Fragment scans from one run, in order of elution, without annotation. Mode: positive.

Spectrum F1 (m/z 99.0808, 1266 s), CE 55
51.8246 | 872
86.7567 | 873
96.1477 | 999

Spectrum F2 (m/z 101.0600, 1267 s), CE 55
51.3201 | 959
54.7363 | 719
55.1951 | 675
65.4049 | 948
72.2321 | 851
72.4396 | 999
97.6564 | 819

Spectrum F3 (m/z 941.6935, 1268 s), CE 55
198.1956 | 864
219.0858 | 825
251.1384 | 999
312.1371 | 844
345.9889 | 873
556.2380 | 923

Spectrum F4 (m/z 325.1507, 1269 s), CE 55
54.0351 | 804
67.4822 | 686
95.2140 | 863
100.7274 | 796
104.0754 | 844
148.8426 | 999
160.6441 | 831

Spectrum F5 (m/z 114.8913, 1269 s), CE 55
51.9896 | 858
52.6691 | 999
53.7512 | 881

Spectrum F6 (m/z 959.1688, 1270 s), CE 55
284.0201 | 936
382.2459 | 999
542.8832 | 819
562.9514 | 911

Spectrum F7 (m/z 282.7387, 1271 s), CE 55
52.9588 | 999
57.0329 | 803
84.9588 | 919
136.1621 | 886

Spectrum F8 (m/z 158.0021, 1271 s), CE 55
54.2559 | 815
69.4300 | 709
99.8701 | 894
113.5426 | 999
155.2103 | 814

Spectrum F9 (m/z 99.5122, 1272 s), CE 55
56.3837 | 999
66.3765 | 727

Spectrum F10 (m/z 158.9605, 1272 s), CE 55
56.3880 | 897
59.1041 | 861
62.0491 | 906
77.5807 | 963
86.8052 | 862
91.7964 | 970
97.4963 | 887
101.1151 | 999
115.2926 | 925
154.1681 | 915

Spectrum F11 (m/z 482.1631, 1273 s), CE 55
51.1096 | 831
55.2222 | 757
64.3054 | 813
65.3815 | 825
69.6386 | 999
82.3935 | 802
87.0926 | 916
222.3276 | 952
234.9290 | 928

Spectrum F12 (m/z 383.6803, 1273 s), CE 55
64.7257 | 831
76.1301 | 909
78.0319 | 870
95.0171 | 797
146.5880 | 999
154.2679 | 899
287.8777 | 826

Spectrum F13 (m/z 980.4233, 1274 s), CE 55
121.9283 | 921
170.9086 | 922
228.1619 | 767
268.0894 | 815
483.2805 | 986
569.7300 | 999
812.9155 | 850
844.0999 | 898

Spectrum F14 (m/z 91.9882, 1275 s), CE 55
64.1566 | 988
65.8624 | 999

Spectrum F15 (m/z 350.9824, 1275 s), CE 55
85.9728 | 910
129.9019 | 767
224.0614 | 999
287.2857 | 966

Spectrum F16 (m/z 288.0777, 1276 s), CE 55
53.0570 | 827
59.7362 | 765
63.6766 | 779
64.1109 | 958
137.4331 | 999
164.7935 | 886

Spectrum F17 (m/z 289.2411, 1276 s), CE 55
61.3012 | 817
74.7889 | 768
94.2029 | 999
107.2387 | 862
188.3174 | 823
209.8331 | 889

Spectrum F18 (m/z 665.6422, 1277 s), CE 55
56.0193 | 787
59.7890 | 814
75.7878 | 763
82.8571 | 756
100.2543 | 772
106.3820 | 922
110.2710 | 999
214.5567 | 875
251.3723 | 829
523.0107 | 931

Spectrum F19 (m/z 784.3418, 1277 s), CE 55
72.0217 | 800
335.1360 | 998
486.2698 | 999
601.7159 | 964

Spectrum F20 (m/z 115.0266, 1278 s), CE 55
50.2861 | 879
64.2151 | 781
68.0475 | 786
86.9682 | 999
87.7945 | 832
91.9873 | 910

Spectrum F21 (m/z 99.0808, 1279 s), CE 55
52.1829 | 799
62.8283 | 813
88.4011 | 999

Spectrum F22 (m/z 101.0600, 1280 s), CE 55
51.9952 | 849
58.1333 | 697
64.6525 | 758
80.5645 | 999
91.2978 | 842
93.1248 | 980

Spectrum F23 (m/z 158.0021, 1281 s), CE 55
104.0673 | 900
131.1836 | 954
143.6246 | 999

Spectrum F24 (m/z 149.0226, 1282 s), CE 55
71.3433 | 999
112.9102 | 809
123.0233 | 794

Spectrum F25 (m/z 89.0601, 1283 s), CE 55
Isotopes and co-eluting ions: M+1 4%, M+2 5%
50.9520 | 928
59.0564 | 959
73.0913 | 961
81.9928 | 999

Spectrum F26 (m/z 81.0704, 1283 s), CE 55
50.6603 | 813
56.4394 | 804
60.4382 | 816
64.5507 | 999
73.0412 | 938

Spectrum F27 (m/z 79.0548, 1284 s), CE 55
50.6185 | 886
59.6334 | 839
61.2462 | 789
65.7700 | 999

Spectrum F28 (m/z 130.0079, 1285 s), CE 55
76.5379 | 960
94.7657 | 940
106.2924 | 964
112.3715 | 999
118.5013 | 893

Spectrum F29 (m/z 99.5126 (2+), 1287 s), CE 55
53.0394 | 25
55.0551 | 163
57.0343 | 44
57.9356 | 47
79.0548 | 201
81.0704 | 999
82.0737 | 95

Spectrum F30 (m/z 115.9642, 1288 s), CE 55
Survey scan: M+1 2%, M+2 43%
55.0551 | 119
57.9356 | 94
59.0500 | 63
59.9310 | 40
60.9872 | 22
62.9904 | 33
69.0706 | 22
73.9303 | 75
74.9381 | 185
75.0267 | 285
75.9258 | 70
78.9976 | 90
81.0006 | 27
88.0763 | 25
92.9485 | 92
93.0370 | 999
94.0358 | 26
97.0079 | 667
111.0475 | 22
115.9641 | 30

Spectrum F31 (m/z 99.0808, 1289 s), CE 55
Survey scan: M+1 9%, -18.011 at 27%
51.7589 | 726
60.0541 | 880
88.7911 | 999

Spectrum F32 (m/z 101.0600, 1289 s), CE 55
53.9684 | 999

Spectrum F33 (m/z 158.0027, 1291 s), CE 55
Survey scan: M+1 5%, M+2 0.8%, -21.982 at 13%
55.9352 | 503
60.9872 | 32
71.9300 | 56
72.9378 | 270
78.9976 | 352
88.9689 | 23
89.9401 | 53
90.9481 | 105
97.0079 | 999
106.9921 | 202
107.9506 | 42
120.0235 | 31
125.0025 | 435
125.9610 | 43
128.9505 | 97
135.9456 | 37
146.9609 | 66
153.9557 | 30

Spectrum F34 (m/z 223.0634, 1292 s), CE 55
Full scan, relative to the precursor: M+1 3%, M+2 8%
51.9839 | 27
55.9352 | 51
73.0475 | 236
74.0745 | 32
79.0549 | 53
91.0579 | 632
132.9593 | 45
155.9750 | 55
169.0344 | 193
178.9712 | 70
191.0000 | 45
207.0316 | 47
209.0111 | 999
210.0116 | 71

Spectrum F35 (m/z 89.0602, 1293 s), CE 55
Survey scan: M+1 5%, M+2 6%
52.3695 | 940
68.4850 | 898
82.0820 | 999

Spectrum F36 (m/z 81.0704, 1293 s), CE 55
50.4785 | 803
73.4348 | 938
74.0677 | 999

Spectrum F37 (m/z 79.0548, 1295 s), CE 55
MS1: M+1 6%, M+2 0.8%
50.0161 | 10
51.0238 | 40
53.0394 | 314
54.0428 | 9
55.0187 | 17
61.0115 | 14
63.9985 | 47
74.9381 | 8
77.0392 | 41
79.0548 | 999

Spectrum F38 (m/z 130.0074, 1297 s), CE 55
55.0551 | 73
55.9352 | 914
56.9357 | 63
57.9357 | 28
59.0500 | 26
60.9872 | 94
69.0706 | 138
70.9585 | 22
71.9299 | 397
72.9378 | 150
78.9976 | 203
86.0969 | 22
88.1125 | 999
88.9688 | 75
89.1157 | 26
89.9401 | 208
90.9481 | 27
97.0079 | 963
107.9506 | 159
120.0235 | 139
125.9610 | 144

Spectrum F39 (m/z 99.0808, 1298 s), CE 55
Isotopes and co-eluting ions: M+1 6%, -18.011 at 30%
55.3853 | 902
60.4676 | 717
61.0896 | 887
62.4971 | 801
68.7860 | 999
94.0090 | 995

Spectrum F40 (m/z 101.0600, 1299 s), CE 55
62.0326 | 790
63.5677 | 739
65.4438 | 663
69.3780 | 739
71.6067 | 660
89.5932 | 999

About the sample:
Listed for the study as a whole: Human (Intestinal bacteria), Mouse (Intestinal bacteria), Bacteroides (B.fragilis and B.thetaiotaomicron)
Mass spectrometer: Thermo Q-Exactive HF
Sample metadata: material: culture medium supernatant; time: 24 h; method: Fmoc-derivatization-LC-HRMS; treatment: 13C-labelled inulin tracer
Title: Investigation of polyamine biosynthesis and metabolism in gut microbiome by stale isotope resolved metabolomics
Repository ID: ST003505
